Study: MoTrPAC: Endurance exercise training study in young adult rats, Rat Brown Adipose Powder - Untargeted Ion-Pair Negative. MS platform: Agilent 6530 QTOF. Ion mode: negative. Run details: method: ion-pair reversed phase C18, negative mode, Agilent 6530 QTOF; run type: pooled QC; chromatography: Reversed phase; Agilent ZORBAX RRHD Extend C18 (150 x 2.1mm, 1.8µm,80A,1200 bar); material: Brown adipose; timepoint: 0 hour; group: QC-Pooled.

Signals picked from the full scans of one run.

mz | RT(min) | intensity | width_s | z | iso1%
415.980 | 5.34 | 2.0e3 | 32 | - | -
117.929 | 5.34 | 2.0e3 | 12 | - | -
544.978 | 5.35 | 3.7e3 | 8 | 1 | 26
372.098 | 5.35 | 3.3e3 | 5 | - | -
467.035 | 5.35 | 3.1e3 | 8 | - | -
557.985 | 5.35 | 2.0e3 | 10 | - | -
399.031 | 5.40 | 4.0e3 | 5 | - | -
340.938 | 5.40 | 2.6e3 | 5 | - | -
323.014 | 5.40 | 2.1e3 | 4 | - | -
505.010 | 5.40 | 2.1e3 | 4 | - | -
329.967 | 5.40 | 2.0e3 | 8 | - | -
429.960 | 5.42 | 3.8e3 | 4 | - | -
345.961 | 5.42 | 3.3e3 | 6 | - | -
247.963 | 5.42 | 3.3e3 | 9 | - | -
481.998 | 5.42 | 2.9e3 | 5 | - | -
375.020 | 5.42 | 2.8e3 | 6 | - | -
369.035 | 5.42 | 2.8e3 | 6 | - | -
293.018 | 5.42 | 2.4e3 | 8 | - | -
463.024 | 5.42 | 2.3e3 | 5 | - | -
250.973 | 5.42 | 2.2e3 | 7 | - | -
451.039 | 5.42 | 2.0e3 | 6 | - | -
293.049 | 5.44 | 8.3e3 | 5 | - | -
323.979 | 5.44 | 5.7e3 | 6 | - | -
326.988 | 5.44 | 4.8e3 | 6 | - | -
328.983 | 5.44 | 2.8e3 | 4 | - | -
353.067 | 5.44 | 2.5e3 | 6 | - | -
348.968 | 5.44 | 2.1e3 | 6 | - | -
421.943 | 5.44 | 2.1e3 | 8 | - | -
431.056 | 5.47 | 8.7e3 | 5 | - | -
461.988 | 5.49 | 7.2e3 | 6 | - | -
464.995 | 5.49 | 2.3e3 | 5 | - | -
401.047 | 5.49 | 2.2e3 | 8 | - | -
335.979 | 5.49 | 2.1e3 | 10 | - | -
445.992 | 5.50 | 9.3e3 | 6 | 1 | 16
1133.121 | 5.50 | 9.0e3 | 4 | 1 | 39
859.078 | 5.50 | 8.5e3 | 5 | 1 | 18
355.041 | 5.50 | 7.8e3 | 8 | 1 | 19
1139.138 | 5.50 | 7.5e3 | 5 | 1 | 30
1148.085 | 5.50 | 5.0e3 | 4 | - | -
865.093 | 5.50 | 5.0e3 | 6 | 1 | 27
603.003 | 5.50 | 4.6e3 | 5 | - | -
1151.094 | 5.50 | 4.5e3 | 4 | - | -
397.104 | 5.50 | 4.5e3 | 7 | 1 | 22
431.026 | 5.50 | 4.4e3 | 10 | - | -
388.980 | 5.50 | 4.3e3 | 8 | 1 | 24
1170.071 | 5.50 | 4.2e3 | 5 | 1 | 77
431.977 | 5.50 | 3.9e3 | 5 | - | -
385.972 | 5.50 | 3.8e3 | 7 | - | -
877.050 | 5.50 | 3.6e3 | 4 | 1 | 27
403.981 | 5.50 | 3.5e3 | 7 | - | -
1155.102 | 5.50 | 3.3e3 | 5 | 1 | 36
896.024 | 5.50 | 2.9e3 | 5 | 1 | 37
1173.077 | 5.50 | 2.6e3 | 5 | - | -
357.016 | 5.50 | 2.5e3 | 4 | - | -
605.001 | 5.50 | 2.1e3 | 7 | - | -
645.053 | 5.52 | 6.8e3 | 5 | 1 | 18
747.047 | 5.52 | 4.6e3 | 5 | 1 | 29
668.991 | 5.52 | 3.8e3 | 6 | 1 | 28
370.969 | 5.52 | 3.0e3 | 6 | - | -
493.090 | 5.52 | 2.4e3 | 7 | - | -
401.968 | 5.52 | 2.1e3 | 6 | 1 | 42
621.978 | 5.52 | 2.0e3 | 6 | - | -
473.003 | 5.54 | 6.2e3 | 6 | - | -
456.058 | 5.54 | 5.4e3 | 4 | 1 | 19
478.039 | 5.54 | 3.7e3 | 5 | - | -
752.085 | 5.54 | 3.7e3 | 4 | - | -
442.073 | 5.54 | 2.3e3 | 4 | - | -
433.177 | 5.54 | 2.2e3 | 6 | - | -
318.999 | 5.54 | 2.1e3 | 4 | - | -
371.032 | 5.55 | 2.1e3 | 8 | - | -
841.245 | 5.55 | 2.1e3 | 7 | 1 | 37
560.176 | 5.57 | 2.8e3 | 7 | - | -
214.989 | 5.57 | 2.2e3 | 6 | - | -
544.147 | 5.57 | 2.2e3 | 6 | - | -
578.125 | 5.57 | 2.2e3 | 5 | - | -
103.921 | 5.57 | 2.0e3 | 11 | - | -
558.163 | 5.59 | 2.1e3 | 6 | 1 | 34
502.975 | 5.60 | 3.7e3 | 5 | - | -
304.079 | 5.60 | 3.2e3 | 5 | - | -
447.929 | 5.60 | 2.0e3 | 7 | - | -
365.920 | 5.62 | 6.4e3 | 18 | - | -
347.947 | 5.62 | 3.6e3 | 14 | - | -
267.936 | 5.62 | 3.5e3 | 16 | - | -
464.920 | 5.64 | 1.9e3 | 15 | - | -
448.113 | 5.65 | 3.0e3 | 7 | - | -
425.029 | 5.65 | 2.6e3 | 9 | - | -
462.925 | 5.65 | 2.3e3 | 12 | - | -
316.979 | 5.65 | 2.0e3 | 16 | - | -
217.003 | 5.67 | 7.7e3 | 17 | - | -
554.984 | 5.67 | 5.0e3 | 7 | 1 | 48
115.921 | 5.67 | 3.0e3 | 6 | - | -
615.004 | 5.67 | 2.8e3 | 6 | - | -
105.020 | 5.67 | 2.7e3 | 5 | - | -
483.952 | 5.67 | 2.6e3 | 6 | - | -
100.934 | 5.67 | 2.6e3 | 8 | - | -
597.033 | 5.67 | 2.5e3 | 6 | - | -
216.854 | 5.67 | 2.2e3 | 12 | - | -
466.044 | 5.67 | 2.2e3 | 5 | - | -
563.033 | 5.67 | 2.2e3 | 5 | - | -
533.186 | 5.69 | 9.5e3 | 4 | 1 | 25
302.066 | 5.69 | 8.6e3 | 7 | - | -
141.017 | 5.69 | 7.3e3 | 7 | - | -
475.009 | 5.69 | 6.8e3 | 6 | 1 | 25
481.956 | 5.69 | 6.2e3 | 6 | - | -
589.107 | 5.69 | 6.1e3 | 4 | - | -
521.047 | 5.69 | 5.5e3 | 6 | - | -
397.032 | 5.69 | 4.6e3 | 6 | - | -
366.015 | 5.69 | 4.4e3 | 6 | - | -
464.033 | 5.69 | 4.4e3 | 6 | - | -
607.105 | 5.69 | 4.2e3 | 6 | 1 | 25
436.939 | 5.69 | 4.1e3 | 5 | 1 | 32
481.032 | 5.69 | 4.0e3 | 5 | - | -
557.006 | 5.69 | 3.9e3 | 7 | - | -
359.013 | 5.69 | 3.8e3 | 5 | - | -
312.095 | 5.69 | 3.5e3 | 6 | - | -
99.926 | 5.69 | 3.1e3 | 19 | - | -
299.006 | 5.69 | 3.1e3 | 17 | - | -
380.029 | 5.69 | 3.1e3 | 7 | - | -
591.102 | 5.69 | 3.0e3 | 4 | - | -
349.013 | 5.69 | 3.0e3 | 5 | - | -
434.994 | 5.69 | 3.0e3 | 6 | - | -
557.993 | 5.69 | 2.9e3 | 8 | - | -
639.016 | 5.69 | 2.7e3 | 4 | - | -
668.100 | 5.69 | 2.5e3 | 4 | - | -
762.059 | 5.69 | 2.5e3 | 6 | - | -
124.008 | 5.69 | 2.3e3 | 8 | - | -
514.969 | 5.69 | 2.1e3 | 12 | - | -
429.951 | 5.69 | 2.1e3 | 15 | - | -
357.986 | 5.69 | 2.0e3 | 8 | - | -
343.028 | 5.70 | 7.6e3 | 5 | - | -
249.979 | 5.70 | 6.2e3 | 18 | - | -
374.991 | 5.70 | 2.6e3 | 15 | - | -
415.982 | 5.70 | 2.4e3 | 7 | - | -
437.049 | 5.70 | 2.1e3 | 6 | - | -
509.961 | 5.70 | 2.0e3 | 8 | - | -
259.007 | 5.72 | 6.8e3 | 5 | - | -
375.993 | 5.72 | 3.3e3 | 8 | - | -
263.994 | 5.72 | 2.8e3 | 18 | - | -
232.977 | 5.72 | 2.0e3 | 18 | - | -
491.964 | 5.72 | 2.0e3 | 14 | - | -
173.003 | 5.74 | 9.6e3 | 5 | - | -
276.066 | 5.74 | 6.2e3 | 6 | - | -
553.140 | 5.74 | 3.7e3 | 4 | - | -
536.079 | 5.74 | 3.2e3 | 4 | - | -
189.958 | 5.75 | 2.8e3 | 19 | - | -
447.924 | 5.75 | 2.4e3 | 16 | - | -
211.959 | 5.77 | 2.1e3 | 17 | - | -
61.990 | 5.77 | 2.1e3 | 9 | - | -
251.975 | 5.79 | 3.8e3 | 18 | - | -
236.973 | 5.79 | 3.7e3 | 6 | - | -
367.917 | 5.79 | 2.8e3 | 19 | - | -
158.940 | 5.80 | 9.4e3 | 7 | - | -
234.977 | 5.80 | 5.7e3 | 18 | - | -
132.925 | 5.80 | 5.4e3 | 5 | - | -
422.932 | 5.80 | 3.8e3 | 19 | - | -
119.036 | 5.80 | 3.1e3 | 5 | - | -
131.930 | 5.80 | 2.2e3 | 6 | - | -
131.944 | 5.80 | 2.1e3 | 11 | - | -
159.941 | 5.80 | 2.0e3 | 6 | - | -
102.977 | 5.83 | 7.2e3 | 11 | - | -
362.292 | 5.83 | 2.2e3 | 6 | - | -
308.099 | 5.83 | 2.0e3 | 8 | - | -
491.094 | 5.85 | 1.0e4 | 4 | - | -
488.083 | 5.85 | 8.7e3 | 3 | - | -
487.065 | 5.85 | 7.6e3 | 4 | - | -
448.114 | 5.85 | 7.3e3 | 5 | 1 | 19
591.178 | 5.85 | 3.1e3 | 4 | - | -
282.052 | 5.85 | 2.3e3 | 5 | - | -
346.296 | 5.87 | 8.6e3 | 3 | - | -
134.895 | 5.87 | 8.5e3 | 3 | - | -
272.045 | 5.87 | 7.5e3 | 4 | - | -
316.035 | 5.87 | 4.7e3 | 5 | - | -
302.056 | 5.87 | 3.6e3 | 4 | - | -
328.036 | 5.87 | 3.5e3 | 5 | - | -
332.075 | 5.87 | 3.5e3 | 4 | - | -
136.892 | 5.87 | 2.1e3 | 4 | - | -
340.011 | 5.88 | 9.4e3 | 5 | - | -
298.024 | 5.88 | 9.0e3 | 5 | - | -
338.989 | 5.88 | 7.0e3 | 3 | - | -
179.997 | 5.88 | 3.6e3 | 3 | - | -
459.970 | 5.88 | 2.9e3 | 3 | - | -
443.814 | 5.88 | 2.8e3 | 8 | 1 | 40
343.021 | 5.88 | 2.5e3 | 5 | - | -
955.972 | 5.88 | 2.2e3 | 4 | - | -
124.008 | 5.88 | 1.9e3 | 5 | - | -
582.068 | 5.90 | 6.4e3 | 8 | - | -
639.766 | 5.90 | 6.3e3 | 5 | - | -
618.162 | 5.90 | 4.6e3 | 4 | - | -
541.788 | 5.90 | 3.9e3 | 7 | - | -
1017.966 | 5.90 | 3.5e3 | 9 | - | -
590.094 | 5.90 | 2.8e3 | 4 | - | -
716.138 | 5.90 | 2.7e3 | 5 | - | -
759.726 | 5.90 | 2.6e3 | 8 | - | -
378.109 | 5.90 | 2.4e3 | 6 | - | -
857.701 | 5.90 | 1.9e3 | 9 | - | -
285.023 | 5.92 | 5.1e3 | 5 | - | -
586.854 | 5.92 | 3.3e3 | 7 | - | -
642.774 | 5.92 | 3.3e3 | 7 | - | -
680.044 | 5.92 | 3.1e3 | 7 | - | -
382.999 | 5.92 | 2.1e3 | 4 | - | -
488.877 | 5.93 | 9.3e3 | 7 | - | -
510.859 | 5.93 | 6.3e3 | 7 | - | -
544.797 | 5.93 | 5.8e3 | 7 | - | -
322.826 | 5.93 | 4.4e3 | 8 | - | -
198.918 | 5.93 | 4.2e3 | 8 | - | -
608.835 | 5.93 | 2.8e3 | 6 | - | -
418.802 | 5.93 | 2.0e3 | 6 | - | -
860.709 | 5.95 | 4.6e3 | 7 | - | -
448.816 | 5.95 | 2.8e3 | 8 | - | -
826.773 | 5.95 | 2.6e3 | 5 | - | -
320.826 | 5.95 | 2.5e3 | 7 | - | -
420.804 | 5.95 | 2.2e3 | 8 | - | -
862.706 | 5.95 | 2.1e3 | 8 | - | -
546.795 | 5.95 | 2.0e3 | 8 | - | -
426.023 | 5.95 | 2.0e3 | 11 | - | -
348.843 | 5.95 | 1.9e3 | 7 | - | -
728.795 | 5.97 | 9.5e3 | 6 | - | -
428.848 | 5.97 | 8.6e3 | 9 | - | -
762.733 | 5.97 | 7.4e3 | 7 | - | -
446.820 | 5.97 | 6.6e3 | 9 | - | -
848.752 | 5.97 | 4.9e3 | 5 | - | -
611.144 | 5.97 | 4.1e3 | 18 | 1 | 26
664.756 | 5.97 | 3.9e3 | 8 | - | -
764.730 | 5.97 | 3.5e3 | 8 | - | -
319.826 | 5.97 | 2.8e3 | 7 | - | -
946.729 | 5.97 | 2.6e3 | 4 | - | -
956.679 | 5.97 | 2.3e3 | 9 | - | -
974.653 | 5.97 | 2.3e3 | 8 | - | -
666.752 | 5.97 | 2.1e3 | 6 | - | -
316.829 | 5.97 | 2.0e3 | 6 | - | -
982.665 | 5.97 | 2.0e3 | 7 | - | -
434.864 | 5.98 | 9.3e3 | 9 | - | -
646.784 | 5.98 | 7.0e3 | 11 | - | -
750.776 | 5.98 | 5.2e3 | 8 | - | -
864.720 | 5.98 | 4.7e3 | 8 | - | -
882.690 | 5.98 | 4.6e3 | 5 | - | -
962.696 | 5.98 | 4.0e3 | 7 | - | -
980.666 | 5.98 | 3.8e3 | 5 | - | -
272.089 | 5.98 | 3.2e3 | 3 | - | -
548.808 | 5.98 | 2.7e3 | 10 | - | -
330.873 | 5.98 | 2.6e3 | 9 | - | -
766.737 | 5.98 | 2.3e3 | 11 | - | -
884.689 | 5.98 | 1.9e3 | 5 | - | -
388.065 | 6.00 | 6.6e3 | 5 | - | -
314.055 | 6.00 | 5.8e3 | 5 | - | -
242.042 | 6.00 | 4.0e3 | 3 | - | -
858.704 | 6.00 | 2.1e3 | 9 | - | -
237.055 | 6.00 | 1.9e3 | 4 | - | -
196.895 | 6.02 | 3.6e3 | 5 | - | -
477.971 | 6.02 | 3.2e3 | 6 | - | -
766.743 | 6.02 | 2.6e3 | 12 | - | -
290.089 | 6.02 | 2.5e3 | 5 | - | -
256.049 | 6.02 | 2.0e3 | 4 | - | -
957.970 | 6.03 | 4.9e3 | 19 | - | -
456.011 | 6.05 | 6.7e3 | 14 | 1 | 41
137.892 | 6.05 | 6.3e3 | 15 | - | -
652.801 | 6.05 | 4.5e3 | 8 | - | -
99.926 | 6.05 | 3.0e3 | 16 | - | -
379.994 | 6.05 | 2.9e3 | 7 | - | -
336.888 | 6.05 | 2.9e3 | 13 | - | -
554.823 | 6.05 | 2.2e3 | 8 | - | -
450.830 | 6.05 | 2.0e3 | 10 | - | -
668.766 | 6.05 | 1.9e3 | 8 | - | -
400.950 | 6.07 | 3.6e3 | 11 | - | -
402.947 | 6.07 | 2.1e3 | 11 | - | -
403.944 | 6.10 | 2.7e3 | 9 | - | -
511.129 | 6.10 | 2.0e3 | 6 | - | -
401.946 | 6.12 | 6.2e3 | 14 | - | -
212.023 | 6.12 | 4.7e3 | 6 | - | -
553.139 | 6.12 | 3.0e3 | 6 | 1 | 23
399.948 | 6.13 | 8.8e3 | 13 | - | -
70.947 | 6.15 | 7.8e3 | 17 | - | -
436.943 | 6.17 | 3.2e3 | 14 | 1 | 39
270.797 | 6.17 | 2.1e3 | 15 | - | -
956.975 | 6.18 | 3.2e3 | 18 | - | -
153.869 | 6.18 | 3.1e3 | 16 | - | -
155.866 | 6.18 | 2.4e3 | 13 | - | -
72.944 | 6.22 | 5.8e3 | 16 | - | -
596.917 | 6.22 | 2.0e3 | 4 | - | -
476.959 | 6.23 | 2.6e3 | 8 | - | -
856.948 | 6.23 | 1.9e3 | 5 | - | -
758.969 | 6.25 | 2.3e3 | 7 | - | -
525.072 | 6.27 | 5.8e3 | 5 | - | -
356.999 | 6.28 | 6.8e3 | 7 | 1 | 11
387.108 | 6.28 | 3.1e3 | 8 | - | -
660.993 | 6.28 | 2.8e3 | 6 | 1 | 28
779.082 | 6.28 | 2.8e3 | 5 | - | -
341.025 | 6.30 | 5.4e3 | 6 | - | -
316.981 | 6.30 | 4.6e3 | 5 | - | -
217.003 | 6.30 | 4.1e3 | 6 | - | -
378.981 | 6.30 | 3.8e3 | 8 | - | -
96.970 | 6.30 | 3.2e3 | 7 | - | -
921.023 | 6.30 | 3.2e3 | 7 | 1 | 28
823.046 | 6.30 | 3.1e3 | 8 | 1 | 26
59.014 | 6.30 | 2.1e3 | 7 | - | -
639.011 | 6.32 | 7.5e3 | 8 | 1 | 16
434.014 | 6.32 | 5.8e3 | 6 | 1 | 18
305.012 | 6.32 | 3.9e3 | 6 | - | -
1083.075 | 6.32 | 2.8e3 | 7 | 1 | 38
417.012 | 6.32 | 2.6e3 | 4 | - | -
79.958 | 6.32 | 2.0e3 | 5 | - | -
247.014 | 6.32 | 2.0e3 | 3 | - | -
371.036 | 6.33 | 9.4e3 | 4 | 1 | 11
1073.003 | 6.33 | 3.4e3 | 6 | 1 | 27
307.035 | 6.35 | 5.2e3 | 10 | - | -
1061.091 | 6.35 | 4.7e3 | 10 | 1 | 37
694.044 | 6.35 | 4.7e3 | 6 | 1 | 32
477.032 | 6.35 | 2.7e3 | 5 | - | -
647.031 | 6.35 | 2.0e3 | 5 | - | -
251.928 | 6.37 | 2.0e3 | 8 | - | -
1010.026 | 6.38 | 7.2e3 | 7 | 1 | 26
358.948 | 6.38 | 5.5e3 | 13 | 1 | 27
311.038 | 6.38 | 2.9e3 | 6 | - | -
817.029 | 6.38 | 2.3e3 | 10 | - | -
406.317 | 6.42 | 2.4e3 | 11 | 1 | 30
516.044 | 6.42 | 2.1e3 | 6 | - | -
133.053 | 6.43 | 5.1e3 | 6 | - | -
410.048 | 6.43 | 4.5e3 | 9 | - | -
182.013 | 6.43 | 2.1e3 | 9 | - | -
313.052 | 6.43 | 2.0e3 | 10 | - | -
279.060 | 6.47 | 5.4e3 | 5 | 1 | 18
273.988 | 6.47 | 4.6e3 | 5 | - | -
352.063 | 6.47 | 4.4e3 | 6 | 1 | 12
458.059 | 6.47 | 4.1e3 | 7 | 1 | 18
316.037 | 6.47 | 3.7e3 | 6 | - | -
277.024 | 6.47 | 3.5e3 | 9 | - | -
419.050 | 6.47 | 3.4e3 | 13 | - | -
385.057 | 6.47 | 2.8e3 | 8 | - | -
144.031 | 6.47 | 2.7e3 | 7 | - | -
428.049 | 6.47 | 2.3e3 | 6 | - | -
398.041 | 6.47 | 2.1e3 | 7 | - | -
497.068 | 6.47 | 2.0e3 | 4 | - | -
387.082 | 6.48 | 7.2e3 | 8 | - | -
201.039 | 6.48 | 6.8e3 | 9 | - | -
256.059 | 6.48 | 4.4e3 | 6 | - | -
359.028 | 6.48 | 3.3e3 | 9 | - | -
389.039 | 6.48 | 2.6e3 | 6 | - | -
122.976 | 6.50 | 5.0e3 | 14 | - | -
286.025 | 6.50 | 2.5e3 | 8 | - | -
171.028 | 6.50 | 2.5e3 | 13 | - | -
353.992 | 6.50 | 2.5e3 | 6 | - | -
324.088 | 6.50 | 2.4e3 | 5 | - | -
439.993 | 6.50 | 2.0e3 | 9 | - | -
204.966 | 6.52 | 3.5e3 | 10 | - | -
318.975 | 6.52 | 2.1e3 | 19 | - | -
247.014 | 6.53 | 4.2e3 | 9 | - | -
276.941 | 6.53 | 3.6e3 | 12 | - | -
411.021 | 6.53 | 2.9e3 | 12 | - | -
155.003 | 6.53 | 2.4e3 | 13 | - | -
611.144 | 6.53 | 2.4e3 | 31 | - | -
100.934 | 6.53 | 2.2e3 | 14 | - | -
286.969 | 6.53 | 2.2e3 | 10 | - | -
368.971 | 6.53 | 2.1e3 | 9 | - | -
234.976 | 6.55 | 5.5e3 | 17 | - | -
329.017 | 6.55 | 4.1e3 | 11 | - | -
387.014 | 6.55 | 2.8e3 | 5 | - | -
401.049 | 6.55 | 2.7e3 | 5 | - | -
392.964 | 6.55 | 2.3e3 | 15 | - | -
453.010 | 6.55 | 2.1e3 | 11 | - | -
409.068 | 6.55 | 2.0e3 | 9 | - | -
311.001 | 6.57 | 8.3e3 | 7 | - | -
311.100 | 6.57 | 7.5e3 | 6 | - | -
388.958 | 6.57 | 3.7e3 | 9 | 1 | 26
1037.931 | 6.57 | 3.6e3 | 13 | 1 | 36
579.071 | 6.57 | 2.7e3 | 5 | - | -
601.042 | 6.57 | 2.3e3 | 11 | - | -
463.012 | 6.57 | 2.0e3 | 9 | - | -
525.075 | 6.58 | 7.2e3 | 10 | - | -
555.083 | 6.58 | 5.3e3 | 6 | - | -
358.948 | 6.58 | 5.1e3 | 14 | - | -
549.061 | 6.58 | 4.9e3 | 8 | 1 | 28
333.082 | 6.58 | 4.0e3 | 6 | - | -
1051.949 | 6.58 | 3.9e3 | 11 | 1 | 39
236.971 | 6.58 | 3.6e3 | 18 | - | -
571.039 | 6.58 | 3.5e3 | 8 | - | -
398.980 | 6.58 | 3.1e3 | 13 | - | -
363.017 | 6.58 | 2.6e3 | 7 | - | -
445.010 | 6.58 | 2.3e3 | 8 | - | -
346.054 | 6.58 | 2.3e3 | 7 | - | -
408.991 | 6.58 | 2.3e3 | 11 | - | -
196.029 | 6.58 | 2.2e3 | 5 | - | -
601.138 | 6.58 | 2.1e3 | 7 | - | -
347.046 | 6.58 | 2.0e3 | 8 | - | -
956.980 | 6.58 | 1.9e3 | 9 | - | -
364.967 | 6.60 | 5.3e3 | 7 | - | -
620.162 | 6.60 | 3.9e3 | 5 | 1 | 51
531.092 | 6.60 | 3.3e3 | 6 | - | -
377.056 | 6.60 | 3.3e3 | 6 | - | -
547.055 | 6.60 | 3.1e3 | 8 | - | -
378.981 | 6.60 | 3.0e3 | 14 | - | -
385.002 | 6.60 | 2.9e3 | 8 | - | -
200.955 | 6.60 | 2.3e3 | 7 | - | -
363.010 | 6.60 | 2.0e3 | 15 | - | -
475.078 | 6.60 | 1.9e3 | 5 | - | -
393.089 | 6.62 | 6.6e3 | 7 | - | -
214.083 | 6.62 | 5.5e3 | 6 | - | -
307.071 | 6.62 | 4.5e3 | 10 | - | -
283.067 | 6.62 | 4.0e3 | 6 | - | -
314.009 | 6.62 | 3.7e3 | 4 | - | -
663.084 | 6.62 | 3.6e3 | 6 | - | -
